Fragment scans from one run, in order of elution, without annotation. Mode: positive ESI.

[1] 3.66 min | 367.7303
[
86.100: 0.21;
110.074: 0.21;
157.135: 0.29;
162.105: 0.08;
166.062: 0.20;
207.123: 0.18;
209.103: 0.21;
219.088: 0.08;
235.119: 1.00;
236.120: 0.12;
304.176: 0.07;
306.156: 0.26;
307.159: 0.05;
322.188: 0.05
]

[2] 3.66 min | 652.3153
[
145.064: 0.31;
257.127: 0.22;
285.118: 0.32;
303.129: 0.27;
386.162: 0.32;
404.179: 0.22;
629.330: 1.00;
629.831: 0.67;
630.333: 0.33;
646.314: 0.52;
646.640: 0.44;
646.980: 0.22;
647.321: 0.24;
652.312: 0.59
]

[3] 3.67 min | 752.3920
[
244.090: 0.06;
357.175: 0.08;
591.420: 0.24;
592.422: 0.08;
613.328: 0.07;
684.373: 0.04;
731.377: 0.05;
748.386: 0.04;
749.413: 0.07;
749.513: 1.00;
749.873: 0.05;
750.397: 0.06;
750.516: 0.60;
752.396: 0.21
]

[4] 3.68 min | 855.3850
[
136.080: 0.29;
239.104: 0.45;
293.124: 0.17;
531.207: 0.43;
671.816: 0.20;
727.849: 0.17;
736.842: 0.28;
741.341: 0.56;
742.353: 0.21;
743.351: 0.19;
764.848: 0.21;
852.435: 0.29;
853.400: 0.24;
855.377: 1.00
]

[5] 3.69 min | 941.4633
[
374.207: 0.19;
495.245: 0.10;
503.254: 0.31;
531.210: 0.13;
574.325: 0.16;
614.228: 0.10;
686.350: 0.10;
703.367: 0.26;
704.367: 0.20;
718.413: 0.11;
741.343: 1.00;
742.342: 0.50;
760.387: 0.14;
941.462: 0.72
]

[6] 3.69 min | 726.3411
[
129.104: 0.15;
213.162: 0.10;
215.136: 0.08;
227.062: 0.05;
240.134: 0.06;
294.180: 0.05;
499.206: 0.05;
560.230: 0.06;
722.389: 0.06;
723.416: 0.06;
723.682: 0.06;
724.034: 0.07;
724.361: 0.10;
726.339: 1.00
]

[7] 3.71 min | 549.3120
[
129.105: 0.44;
132.104: 0.63;
159.092: 0.28;
187.071: 0.67;
203.140: 0.27;
244.132: 0.31;
245.187: 0.38;
285.158: 0.32;
341.184: 0.34;
369.177: 0.92;
396.223: 0.27;
483.761: 0.31;
509.312: 0.49;
527.315: 1.00
]

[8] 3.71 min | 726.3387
[
129.103: 0.15;
187.143: 0.03;
226.117: 0.03;
229.155: 0.04;
240.134: 0.04;
244.136: 0.04;
294.178: 0.03;
717.333: 0.03;
722.371: 0.03;
722.422: 0.03;
723.362: 0.06;
723.869: 0.05;
724.370: 0.10;
726.337: 1.00
]

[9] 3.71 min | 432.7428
[
120.085: 0.21;
129.105: 1.00;
157.062: 0.46;
175.073: 0.22;
188.071: 0.20;
201.124: 0.32;
203.066: 0.46;
216.124: 0.18;
226.121: 0.17;
242.188: 0.46;
260.087: 0.35;
265.153: 0.23;
313.151: 0.29;
393.248: 0.27
]

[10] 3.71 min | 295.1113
[
85.014: 0.15;
85.029: 0.10;
86.012: 0.07;
102.039: 0.32;
104.036: 0.09;
119.087: 0.09;
120.082: 1.00;
122.090: 0.07;
131.089: 0.08;
141.074: 0.08;
146.098: 0.10;
157.113: 0.09;
177.100: 0.10;
277.117: 0.07
]

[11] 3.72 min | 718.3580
[
120.085: 0.15;
243.173: 0.11;
263.104: 0.17;
263.136: 0.15;
280.127: 0.21;
286.146: 0.11;
428.227: 0.17;
452.243: 0.12;
491.256: 0.11;
715.306: 0.11;
715.415: 0.16;
715.897: 0.11;
716.408: 1.00;
718.356: 0.33
]

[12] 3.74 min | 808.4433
[
215.138: 0.02;
298.141: 0.02;
323.265: 0.02;
400.141: 0.02;
441.313: 0.03;
680.377: 0.02;
687.356: 0.02;
743.386: 0.02;
788.411: 0.03;
804.434: 0.02;
804.862: 0.02;
805.403: 0.02;
806.418: 0.07;
808.441: 1.00
]

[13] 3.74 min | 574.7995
[
120.084: 0.30;
166.088: 0.51;
279.174: 0.13;
349.695: 0.14;
363.687: 0.13;
406.234: 0.38;
420.231: 0.27;
421.721: 0.12;
478.255: 0.17;
483.750: 0.15;
502.773: 1.00;
503.272: 0.53;
503.775: 0.16;
574.796: 0.17
]

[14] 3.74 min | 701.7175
[
120.082: 0.12;
159.089: 0.08;
161.094: 0.10;
271.136: 0.07;
385.222: 0.07;
458.207: 0.08;
472.246: 0.07;
523.309: 0.07;
585.312: 0.07;
696.048: 0.07;
696.362: 0.07;
697.695: 0.07;
699.851: 0.08;
701.718: 1.00
]

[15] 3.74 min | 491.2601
[
129.105: 0.75;
130.067: 0.23;
136.077: 0.23;
146.060: 0.23;
159.094: 0.56;
188.073: 1.00;
201.129: 0.49;
205.096: 0.27;
228.135: 0.36;
229.118: 0.35;
229.151: 0.30;
247.112: 0.62;
247.137: 0.29;
263.142: 0.49
]

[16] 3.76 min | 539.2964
[
86.100: 0.48;
110.074: 0.92;
120.085: 0.50;
129.105: 0.48;
132.104: 0.72;
136.078: 0.46;
169.138: 0.55;
197.130: 0.85;
216.098: 0.42;
245.188: 1.00;
265.119: 0.94;
293.113: 0.75;
334.187: 0.38;
496.255: 0.42
]

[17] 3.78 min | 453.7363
[
120.082: 0.33;
184.073: 0.22;
185.056: 0.28;
201.126: 0.35;
202.081: 0.46;
230.077: 1.00;
271.179: 0.25;
281.111: 0.37;
288.201: 0.22;
304.163: 0.28;
343.159: 0.33;
416.199: 0.25;
417.244: 0.72;
451.223: 0.63
]

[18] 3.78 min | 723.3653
[
129.105: 0.53;
185.166: 0.79;
213.160: 0.77;
244.132: 0.23;
294.179: 0.21;
316.113: 0.18;
408.210: 0.13;
558.236: 0.16;
652.316: 0.16;
690.002: 0.16;
717.030: 0.23;
717.360: 0.28;
721.359: 0.14;
723.365: 1.00
]

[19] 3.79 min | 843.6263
[
229.151: 0.07;
387.227: 0.06;
389.308: 0.05;
432.208: 0.06;
455.254: 0.14;
617.252: 0.05;
643.264: 0.05;
827.418: 0.05;
839.892: 0.09;
840.358: 0.05;
840.857: 0.09;
841.380: 0.09;
841.436: 0.07;
843.622: 1.00
]

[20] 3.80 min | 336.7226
[
86.101: 0.10;
120.081: 0.11;
169.110: 0.15;
186.132: 0.07;
197.103: 0.24;
198.106: 0.09;
214.130: 0.25;
233.153: 0.07;
282.198: 0.07;
299.219: 1.00;
300.224: 0.13;
326.230: 0.15;
327.212: 0.31;
328.218: 0.09
]

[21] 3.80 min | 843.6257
[
267.131: 0.06;
387.218: 0.06;
415.214: 0.05;
455.241: 0.05;
558.313: 0.05;
597.225: 0.06;
632.263: 0.05;
643.269: 0.07;
810.915: 0.05;
838.701: 0.05;
839.403: 0.05;
840.446: 0.06;
841.452: 0.07;
843.624: 1.00
]

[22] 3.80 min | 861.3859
[
120.085: 0.05;
215.142: 0.08;
525.269: 0.05;
544.258: 0.05;
572.222: 0.05;
631.279: 0.08;
705.322: 0.04;
749.494: 0.05;
775.665: 0.06;
844.598: 0.04;
848.874: 0.05;
858.487: 0.09;
859.418: 0.12;
861.383: 1.00
]

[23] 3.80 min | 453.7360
[
120.082: 0.24;
129.105: 0.18;
173.129: 1.00;
185.100: 0.21;
201.123: 0.23;
202.081: 0.23;
230.077: 0.52;
254.159: 0.25;
302.163: 0.21;
304.165: 0.27;
343.162: 0.20;
351.695: 0.19;
417.242: 0.30;
451.222: 0.27
]

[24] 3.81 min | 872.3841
[
501.185: 0.07;
643.242: 0.10;
756.341: 0.08;
814.035: 0.07;
822.076: 0.07;
843.392: 0.10;
843.621: 0.12;
868.888: 0.09;
869.403: 0.07;
869.862: 0.07;
869.968: 0.07;
870.442: 0.11;
870.502: 0.07;
872.384: 1.00
]

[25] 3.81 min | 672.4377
[
120.087: 0.15;
136.077: 0.19;
159.094: 0.21;
183.152: 0.12;
197.103: 0.09;
201.126: 0.10;
251.116: 0.15;
279.118: 0.17;
311.175: 0.09;
341.148: 0.10;
415.234: 0.12;
559.362: 0.12;
655.409: 0.13;
672.436: 1.00
]

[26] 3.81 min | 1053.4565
[
120.082: 0.15;
204.093: 0.18;
300.151: 0.22;
478.205: 0.18;
573.219: 0.21;
643.250: 0.18;
770.444: 0.21;
833.373: 0.29;
861.877: 0.17;
964.406: 0.27;
1050.527: 0.16;
1051.435: 0.17;
1051.485: 0.15;
1053.465: 1.00
]

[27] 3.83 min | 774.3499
[
86.099: 0.13;
231.060: 0.23;
273.073: 0.16;
326.169: 0.14;
360.103: 0.13;
388.096: 0.90;
389.100: 0.15;
473.185: 0.43;
501.180: 1.00;
502.180: 0.19;
542.314: 0.13;
572.217: 0.62;
573.221: 0.24;
643.251: 0.15
]

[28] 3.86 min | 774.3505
[
86.100: 0.18;
227.099: 0.15;
231.062: 0.38;
273.073: 0.29;
388.095: 0.97;
473.185: 0.35;
501.181: 0.81;
502.188: 0.32;
542.311: 0.14;
572.217: 1.00;
573.225: 0.23;
643.248: 0.20;
771.519: 0.15;
772.498: 0.21
]

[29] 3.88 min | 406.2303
[
86.100: 0.71;
127.088: 0.50;
132.103: 0.40;
155.083: 1.00;
156.083: 0.22;
169.134: 0.39;
217.082: 0.24;
245.185: 0.23;
252.133: 0.56;
284.159: 0.24;
294.178: 0.26;
330.166: 0.22;
336.116: 0.23;
363.201: 0.28
]

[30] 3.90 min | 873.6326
[
843.365: 0.02;
843.615: 0.02;
843.878: 0.02;
844.627: 0.02;
867.602: 0.02;
869.866: 0.02;
870.111: 0.04;
870.363: 0.03;
870.872: 0.05;
871.496: 0.03;
871.881: 0.50;
871.998: 0.05;
872.132: 1.00;
873.635: 0.07
]

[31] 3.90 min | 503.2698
[
120.083: 0.36;
186.124: 0.29;
197.093: 0.28;
201.122: 0.82;
202.128: 0.26;
214.117: 0.55;
229.119: 0.32;
230.076: 0.51;
271.177: 0.29;
288.205: 0.53;
329.145: 1.00;
397.210: 0.61;
417.243: 0.58;
451.221: 0.32
]

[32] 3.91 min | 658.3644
[
120.084: 0.25;
129.107: 0.28;
201.120: 0.17;
215.138: 1.00;
229.153: 0.33;
233.152: 0.22;
243.133: 0.56;
356.216: 0.21;
415.250: 0.19;
430.737: 0.33;
439.270: 0.20;
448.257: 0.50;
458.249: 0.18;
658.370: 0.28
]

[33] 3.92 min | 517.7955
[
102.058: 0.20;
120.082: 0.39;
129.108: 0.17;
173.130: 0.89;
201.088: 1.00;
201.122: 0.45;
215.139: 0.20;
219.101: 0.42;
277.118: 0.19;
279.170: 0.18;
370.243: 0.18;
389.212: 0.16;
394.747: 0.16;
499.307: 0.18
]

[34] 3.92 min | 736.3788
[
175.110: 0.27;
298.176: 0.20;
472.273: 0.62;
473.274: 0.18;
583.779: 0.31;
619.341: 0.19;
635.329: 0.22;
640.324: 0.51;
640.825: 0.45;
649.327: 0.28;
649.831: 0.21;
698.864: 0.55;
699.362: 0.39;
736.381: 1.00
]

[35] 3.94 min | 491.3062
[
84.048: 0.20;
86.101: 0.36;
120.086: 0.22;
129.105: 0.22;
155.085: 0.31;
201.123: 0.20;
203.138: 0.87;
215.139: 0.22;
225.170: 0.20;
284.122: 1.00;
383.278: 0.33;
468.366: 0.40;
469.368: 0.18;
486.259: 0.22
]

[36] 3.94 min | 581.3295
[
129.103: 0.19;
130.108: 0.08;
171.114: 0.09;
215.139: 0.09;
226.122: 0.18;
263.136: 0.09;
386.172: 0.08;
517.343: 0.11;
556.789: 0.15;
557.283: 0.11;
557.798: 0.08;
575.678: 0.08;
575.980: 0.14;
581.329: 1.00
]

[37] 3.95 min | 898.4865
[
294.178: 0.18;
410.236: 0.18;
438.233: 0.24;
525.259: 0.21;
626.316: 0.15;
654.306: 0.19;
754.434: 0.38;
767.387: 0.32;
768.398: 0.13;
769.396: 0.12;
843.638: 0.15;
843.886: 0.19;
844.135: 0.12;
898.488: 1.00
]

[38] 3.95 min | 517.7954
[
120.082: 1.00;
132.101: 0.33;
136.076: 0.19;
166.089: 0.18;
173.125: 0.40;
197.127: 0.19;
201.088: 0.38;
201.123: 0.26;
215.140: 0.24;
229.154: 0.16;
231.166: 0.18;
259.099: 0.19;
277.121: 0.16;
357.184: 0.16
]

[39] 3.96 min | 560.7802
[
86.100: 0.24;
120.085: 0.25;
132.106: 0.27;
166.086: 0.18;
223.109: 1.00;
231.174: 0.19;
251.104: 0.45;
287.134: 0.22;
380.145: 0.77;
381.145: 0.23;
398.164: 0.52;
399.168: 0.20;
493.229: 0.21;
497.228: 0.30
]

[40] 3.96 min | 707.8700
[
231.174: 0.33;
280.161: 0.28;
329.143: 0.22;
415.255: 1.00;
416.260: 0.28;
430.149: 0.28;
562.331: 0.31;
583.783: 0.72;
592.783: 0.23;
640.325: 0.54;
640.824: 0.34;
649.336: 0.29;
649.834: 0.22;
707.867: 0.81
]

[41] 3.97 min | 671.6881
[
120.084: 0.24;
130.066: 0.12;
159.091: 0.22;
201.124: 0.09;
229.155: 0.12;
257.150: 0.09;
263.138: 1.00;
513.291: 0.16;
652.082: 0.09;
666.309: 0.09;
668.848: 0.11;
669.289: 0.14;
669.699: 0.14;
671.685: 0.16
]

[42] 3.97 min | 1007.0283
[
411.237: 0.07;
547.236: 0.07;
585.319: 0.09;
689.365: 0.06;
831.890: 0.07;
863.361: 0.08;
864.395: 0.06;
897.122: 0.07;
919.615: 0.06;
997.908: 0.07;
1003.564: 0.09;
1004.520: 0.46;
1005.464: 0.06;
1007.028: 1.00
]

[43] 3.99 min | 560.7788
[
86.100: 0.14;
132.104: 0.28;
136.078: 0.11;
213.086: 0.13;
223.108: 1.00;
231.171: 0.30;
251.102: 0.63;
287.134: 0.31;
370.172: 0.14;
380.145: 0.83;
381.149: 0.23;
398.167: 0.72;
493.230: 0.20;
497.236: 0.24
]

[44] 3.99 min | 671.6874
[
86.100: 0.19;
120.085: 0.16;
159.100: 0.14;
166.086: 0.18;
231.173: 0.12;
263.137: 1.00;
264.143: 0.19;
279.131: 0.17;
323.173: 0.17;
558.259: 0.13;
570.324: 0.17;
585.307: 0.16;
648.872: 0.12;
666.096: 0.20
]

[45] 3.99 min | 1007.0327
[
185.055: 0.10;
436.266: 0.09;
544.254: 0.10;
622.349: 0.09;
704.340: 0.12;
767.913: 0.13;
795.254: 0.09;
836.811: 0.09;
872.363: 0.10;
872.886: 0.10;
1003.572: 0.12;
1004.520: 0.72;
1005.533: 0.29;
1007.037: 1.00
]

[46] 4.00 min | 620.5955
[
120.080: 0.31;
129.103: 0.35;
136.078: 0.68;
215.139: 0.44;
216.142: 0.47;
229.119: 0.40;
230.111: 1.00;
243.134: 0.66;
244.137: 0.40;
310.184: 0.30;
375.228: 0.35;
491.212: 0.29;
536.282: 0.34;
618.320: 0.30
]

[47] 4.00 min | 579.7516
[
86.101: 0.14;
120.084: 0.22;
132.102: 0.08;
180.102: 0.08;
227.173: 0.09;
315.165: 0.07;
464.671: 0.12;
492.285: 0.07;
500.714: 0.09;
523.209: 0.29;
523.707: 0.24;
536.240: 0.08;
571.750: 0.09;
579.751: 1.00
]

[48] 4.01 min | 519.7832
[
86.101: 0.29;
120.082: 0.26;
132.104: 0.42;
197.130: 0.24;
207.122: 0.23;
215.139: 1.00;
235.119: 0.83;
243.133: 0.23;
279.169: 0.51;
287.135: 0.21;
293.111: 0.37;
398.167: 0.37;
398.201: 0.21;
459.236: 0.19
]

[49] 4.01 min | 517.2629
[
86.101: 0.34;
120.085: 0.46;
132.103: 0.89;
197.128: 0.30;
213.087: 0.36;
215.140: 0.85;
231.172: 0.38;
235.118: 1.00;
243.133: 0.32;
265.114: 0.31;
287.132: 0.44;
293.112: 0.74;
398.167: 0.54;
406.195: 0.30
]

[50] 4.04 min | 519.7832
[
120.082: 0.44;
132.104: 0.74;
215.139: 1.00;
225.121: 0.20;
235.120: 0.63;
243.136: 0.47;
245.183: 0.26;
258.155: 0.18;
265.114: 0.30;
268.162: 0.19;
280.174: 0.27;
398.182: 0.37;
459.235: 0.30;
477.237: 0.21
]

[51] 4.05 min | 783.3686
[
183.151: 0.53;
197.122: 0.14;
211.143: 0.37;
213.090: 0.13;
258.110: 0.18;
318.182: 0.18;
369.139: 1.00;
370.139: 0.19;
415.230: 0.79;
416.232: 0.17;
466.186: 0.38;
467.192: 0.18;
551.283: 0.18;
579.270: 0.34
]

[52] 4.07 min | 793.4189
[
229.153: 0.21;
243.103: 0.15;
374.231: 0.14;
376.182: 0.19;
645.274: 0.19;
652.379: 0.14;
662.316: 0.15;
664.359: 0.16;
727.861: 0.19;
732.326: 0.22;
776.389: 0.14;
790.447: 0.28;
790.906: 0.15;
793.412: 1.00
]

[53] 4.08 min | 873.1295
[
279.132: 1.00;
280.140: 0.51;
458.241: 0.24;
486.229: 0.21;
557.313: 0.47;
558.308: 0.33;
643.266: 0.33;
644.242: 0.21;
835.443: 0.52;
869.927: 0.21;
870.397: 0.92;
870.622: 0.25;
871.409: 0.50;
873.142: 0.46
]

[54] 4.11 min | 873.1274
[
279.138: 1.00;
280.139: 0.32;
458.227: 0.29;
459.233: 0.22;
557.306: 0.58;
643.251: 0.23;
644.265: 0.24;
654.051: 0.21;
756.344: 0.50;
827.909: 0.21;
835.449: 0.24;
870.923: 0.25;
871.372: 0.20;
873.136: 0.65
]

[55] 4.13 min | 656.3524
[
120.081: 0.45;
173.056: 0.28;
203.138: 0.38;
215.141: 0.28;
229.155: 0.33;
230.077: 0.62;
349.155: 0.87;
350.155: 0.36;
377.146: 1.00;
557.339: 0.26;
592.858: 0.34;
593.866: 0.26;
654.314: 0.75;
656.346: 0.40
]

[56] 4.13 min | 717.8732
[
120.084: 0.06;
227.099: 0.06;
229.150: 0.06;
242.153: 0.08;
263.138: 1.00;
264.142: 0.17;
379.220: 0.06;
500.265: 0.06;
562.334: 0.06;
572.807: 0.07;
585.314: 0.07;
586.294: 0.07;
712.301: 0.07;
715.858: 0.09
]

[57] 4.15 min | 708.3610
[
167.085: 0.11;
185.092: 0.16;
231.171: 0.27;
314.150: 0.11;
415.254: 1.00;
416.268: 0.12;
417.254: 0.12;
430.157: 0.38;
562.324: 0.55;
563.326: 0.22;
584.275: 0.26;
640.815: 0.14;
641.313: 0.16;
708.355: 0.22
]

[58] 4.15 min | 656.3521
[
86.098: 0.26;
120.084: 0.52;
136.077: 0.26;
203.137: 0.20;
230.074: 0.35;
249.160: 0.32;
262.115: 0.22;
349.150: 0.36;
376.208: 0.21;
377.145: 1.00;
436.765: 0.27;
580.007: 0.21;
592.862: 0.26;
654.325: 0.21
]

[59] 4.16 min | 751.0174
[
130.072: 0.37;
229.156: 0.33;
232.131: 0.25;
323.165: 0.25;
507.235: 0.45;
508.235: 0.32;
619.825: 0.28;
624.294: 0.27;
634.315: 0.24;
672.321: 0.35;
681.309: 0.65;
681.819: 0.32;
748.720: 0.27;
749.513: 1.00
]

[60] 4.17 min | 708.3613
[
167.086: 0.20;
185.092: 0.25;
231.171: 0.50;
255.146: 0.22;
412.150: 0.18;
415.255: 1.00;
416.260: 0.25;
430.152: 0.36;
562.326: 0.84;
563.322: 0.27;
584.261: 0.20;
624.657: 0.19;
641.318: 0.36;
684.298: 0.24
]

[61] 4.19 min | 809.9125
[
120.081: 0.12;
231.171: 0.17;
280.164: 0.12;
415.254: 0.62;
416.253: 0.11;
562.313: 0.14;
651.309: 0.15;
686.831: 0.13;
695.335: 0.11;
737.376: 0.12;
742.873: 0.14;
751.885: 0.20;
807.449: 0.21;
809.911: 1.00
]

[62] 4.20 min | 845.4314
[
166.089: 0.14;
415.251: 0.64;
416.263: 0.12;
562.335: 0.24;
705.278: 0.13;
721.336: 0.14;
772.877: 0.12;
778.383: 0.24;
842.462: 0.15;
843.122: 0.41;
843.374: 0.81;
843.629: 1.00;
843.885: 0.57;
845.428: 0.95
]

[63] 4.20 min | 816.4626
[
136.081: 0.16;
263.137: 0.13;
272.174: 0.20;
297.147: 0.16;
383.229: 0.14;
414.205: 0.14;
428.248: 0.17;
501.235: 0.15;
586.334: 0.19;
596.327: 0.22;
614.327: 0.26;
615.333: 0.14;
727.406: 0.18;
816.459: 1.00
]

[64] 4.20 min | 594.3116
[
110.073: 0.20;
120.084: 0.34;
129.065: 0.13;
129.102: 0.14;
139.084: 0.21;
157.133: 0.20;
173.130: 0.80;
173.156: 0.16;
201.125: 1.00;
229.112: 0.17;
279.170: 0.19;
280.135: 0.16;
316.149: 0.48;
423.213: 0.16
]

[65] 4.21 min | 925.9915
[
244.129: 0.03;
318.141: 0.04;
632.336: 0.14;
633.338: 0.05;
682.348: 0.03;
682.850: 0.02;
732.384: 0.02;
779.401: 0.05;
780.412: 0.03;
781.409: 0.02;
922.009: 1.00;
923.015: 0.54;
923.936: 0.03;
924.017: 0.07
]

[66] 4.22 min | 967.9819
[
622.372: 0.09;
752.414: 0.10;
854.497: 0.09;
855.525: 0.13;
908.295: 0.08;
958.868: 0.09;
960.237: 0.08;
963.870: 0.12;
963.996: 0.11;
964.204: 0.34;
964.546: 0.18;
964.906: 0.11;
965.558: 0.09;
967.993: 1.00
]

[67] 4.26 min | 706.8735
[
129.105: 0.17;
242.183: 0.13;
258.107: 0.21;
265.154: 0.26;
357.178: 0.51;
393.252: 0.21;
428.215: 0.26;
527.277: 0.22;
564.305: 0.15;
613.344: 0.13;
613.837: 0.13;
614.346: 0.14;
624.831: 0.15;
706.875: 1.00
]

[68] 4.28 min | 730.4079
[
187.146: 1.00;
188.149: 0.09;
215.139: 0.35;
254.155: 0.06;
330.175: 0.10;
377.141: 0.07;
415.254: 0.08;
592.859: 0.07;
657.886: 0.06;
715.724: 0.07;
727.395: 0.19;
727.731: 0.17;
728.059: 0.19;
728.382: 0.10
]

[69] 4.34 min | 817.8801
[
84.052: 0.23;
86.105: 0.25;
101.076: 0.39;
120.084: 0.65;
157.095: 0.24;
167.083: 0.17;
187.144: 0.84;
215.142: 0.68;
769.374: 0.19;
785.858: 0.24;
810.632: 0.17;
810.876: 0.24;
814.123: 0.35;
817.875: 1.00
]

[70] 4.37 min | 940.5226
[
555.950: 0.10;
697.437: 0.09;
753.402: 0.09;
774.652: 0.10;
808.035: 0.09;
886.147: 0.10;
892.479: 0.11;
928.189: 0.14;
936.445: 0.09;
937.436: 0.15;
937.659: 0.17;
938.464: 0.36;
938.554: 0.09;
940.526: 1.00
]

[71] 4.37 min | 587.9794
[
120.085: 0.29;
166.092: 0.24;
169.101: 0.25;
186.125: 0.26;
201.124: 0.43;
214.118: 0.72;
230.076: 0.44;
329.145: 1.00;
397.204: 0.47;
446.275: 0.29;
513.311: 0.26;
517.310: 0.25;
522.301: 0.37;
587.981: 0.44
]

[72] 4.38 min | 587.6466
[
86.101: 0.31;
120.084: 0.36;
169.098: 0.71;
186.129: 0.41;
197.093: 0.43;
214.121: 0.62;
312.125: 0.32;
329.145: 1.00;
330.152: 0.39;
343.163: 0.34;
397.205: 0.84;
517.308: 0.62;
522.290: 0.36;
587.645: 0.36
]

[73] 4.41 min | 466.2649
[
86.102: 0.20;
132.104: 0.37;
159.093: 1.00;
159.113: 0.52;
160.095: 0.15;
170.061: 0.08;
187.089: 0.12;
269.159: 0.10;
272.175: 0.44;
287.171: 0.11;
297.159: 0.18;
300.170: 0.20;
315.164: 0.15;
373.186: 0.34
]

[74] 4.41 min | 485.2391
[
118.089: 0.09;
334.151: 0.15;
349.150: 0.20;
350.150: 0.10;
363.149: 0.19;
372.152: 0.19;
372.654: 0.15;
405.691: 0.10;
415.184: 0.09;
419.692: 0.10;
428.695: 0.68;
429.195: 0.19;
476.237: 0.11;
485.237: 1.00
]

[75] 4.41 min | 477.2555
[
130.065: 0.22;
159.093: 1.00;
159.112: 0.85;
160.098: 0.22;
160.122: 0.23;
170.061: 0.22;
187.110: 0.49;
272.174: 0.30;
315.169: 0.38;
355.671: 0.21;
373.186: 0.34;
397.711: 0.25;
468.245: 0.58;
477.250: 0.23
]

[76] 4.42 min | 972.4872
[
215.136: 0.13;
279.129: 0.14;
472.309: 0.11;
501.185: 0.25;
502.185: 0.23;
547.303: 0.12;
572.219: 0.97;
573.233: 0.12;
643.254: 1.00;
644.255: 0.27;
756.340: 0.93;
757.353: 0.39;
855.408: 0.56;
969.484: 0.22
]

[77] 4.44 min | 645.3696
[
129.106: 0.11;
201.122: 0.11;
229.161: 0.22;
230.157: 0.12;
448.734: 0.09;
474.749: 0.11;
475.260: 0.14;
517.300: 0.13;
531.301: 0.10;
532.258: 0.09;
588.843: 0.15;
607.335: 0.09;
623.883: 0.09;
645.370: 1.00
]

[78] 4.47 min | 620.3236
[
120.082: 0.53;
159.093: 0.27;
207.112: 0.29;
215.141: 0.26;
217.080: 0.24;
235.104: 0.54;
263.156: 0.23;
302.148: 1.00;
303.149: 0.42;
457.792: 0.24;
461.223: 0.27;
564.315: 0.29;
594.755: 0.27;
600.282: 0.21
]

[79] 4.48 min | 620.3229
[
120.085: 0.31;
207.114: 0.74;
235.109: 1.00;
236.115: 0.26;
260.088: 0.16;
302.152: 0.25;
327.166: 0.17;
334.171: 0.28;
441.212: 0.17;
448.220: 0.19;
564.314: 0.33;
602.698: 0.19;
618.317: 0.19;
620.331: 0.22
]

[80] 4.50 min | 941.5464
[
470.198: 0.15;
487.231: 0.17;
556.300: 0.17;
583.294: 0.29;
600.317: 0.55;
601.320: 0.33;
602.330: 0.14;
668.379: 0.17;
696.368: 0.69;
697.369: 0.23;
713.399: 1.00;
714.411: 0.37;
715.413: 0.16;
941.541: 0.76
]

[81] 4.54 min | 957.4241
[
632.332: 0.14;
633.340: 0.09;
674.336: 0.09;
680.857: 0.09;
709.690: 0.10;
764.821: 0.09;
792.904: 0.09;
819.829: 0.09;
890.731: 0.10;
896.114: 0.10;
928.684: 0.11;
952.942: 0.11;
953.483: 0.09;
957.422: 1.00
]

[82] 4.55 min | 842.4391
[
276.136: 0.27;
277.138: 0.12;
279.171: 0.11;
381.196: 0.09;
389.220: 0.13;
646.811: 0.10;
680.333: 0.08;
703.858: 0.10;
704.406: 0.09;
746.394: 0.14;
751.414: 0.10;
759.894: 0.20;
760.396: 0.13;
842.439: 1.00
]

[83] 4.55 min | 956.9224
[
198.088: 0.08;
454.238: 0.09;
506.743: 0.11;
625.790: 0.08;
716.170: 0.09;
801.477: 0.09;
856.563: 0.09;
897.597: 0.12;
903.561: 0.10;
928.716: 0.11;
929.427: 0.09;
943.373: 0.08;
948.896: 0.12;
956.921: 1.00
]

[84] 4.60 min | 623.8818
[
187.145: 0.14;
203.156: 0.05;
215.139: 0.07;
229.156: 0.06;
272.158: 0.06;
290.050: 0.05;
357.141: 0.05;
435.347: 0.05;
504.020: 0.05;
548.589: 0.05;
553.064: 0.05;
570.084: 0.05;
618.080: 0.06;
622.028: 1.00
]

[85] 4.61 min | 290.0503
[
123.001: 0.07;
145.061: 0.09;
158.975: 0.26;
160.972: 0.11;
165.073: 0.07;
166.088: 0.08;
202.079: 0.15;
203.086: 0.37;
228.039: 0.05;
237.061: 0.06;
238.055: 1.00;
239.055: 0.06;
240.052: 0.29;
241.037: 0.06
]

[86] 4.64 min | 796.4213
[
217.078: 0.20;
346.123: 0.30;
435.275: 0.20;
459.208: 0.56;
563.333: 0.15;
573.296: 0.16;
657.339: 0.29;
658.332: 0.15;
664.376: 0.23;
665.388: 0.20;
701.345: 0.14;
714.890: 0.13;
787.903: 0.18;
796.414: 1.00
]

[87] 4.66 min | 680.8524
[
86.101: 0.10;
136.076: 0.14;
166.092: 0.10;
226.118: 0.48;
279.175: 0.20;
339.206: 0.24;
403.140: 0.16;
504.279: 1.00;
505.293: 0.16;
516.222: 0.35;
544.260: 0.13;
617.364: 0.12;
629.318: 0.17;
675.141: 0.11
]

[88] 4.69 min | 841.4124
[
201.090: 0.14;
202.077: 0.10;
347.156: 0.13;
349.156: 0.23;
535.919: 0.11;
556.235: 0.10;
621.348: 0.11;
647.852: 0.10;
703.844: 0.11;
797.377: 0.22;
838.484: 0.18;
839.242: 0.14;
839.772: 0.10;
841.409: 1.00
]

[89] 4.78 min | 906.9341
[
120.066: 0.11;
217.161: 0.11;
229.154: 0.12;
347.150: 0.12;
460.240: 0.10;
609.813: 0.10;
647.267: 0.10;
769.369: 0.18;
769.858: 0.12;
770.373: 0.15;
820.348: 0.11;
862.895: 0.11;
892.453: 0.13;
906.930: 1.00
]

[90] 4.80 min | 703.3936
[
136.076: 0.17;
188.104: 0.11;
249.120: 0.11;
259.167: 0.10;
263.141: 1.00;
280.254: 0.10;
281.131: 0.10;
465.747: 0.15;
545.898: 0.13;
573.492: 0.13;
598.058: 0.10;
651.595: 0.14;
662.698: 0.10;
685.749: 0.10
]

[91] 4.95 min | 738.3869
[
120.086: 0.13;
185.053: 0.09;
211.151: 0.09;
229.156: 0.30;
230.154: 0.08;
277.044: 0.11;
301.193: 0.09;
480.424: 0.09;
574.998: 0.10;
630.498: 0.09;
671.364: 0.09;
708.699: 0.13;
734.032: 0.09;
738.393: 1.00
]

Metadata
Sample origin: Homo sapiens
Acquired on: maXis
Clinical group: cystic fibrosis
Method: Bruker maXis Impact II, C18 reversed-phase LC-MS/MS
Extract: ethyl acetate and methanol
Material: sputum
Title: Longitudinal CF Sputum Samples
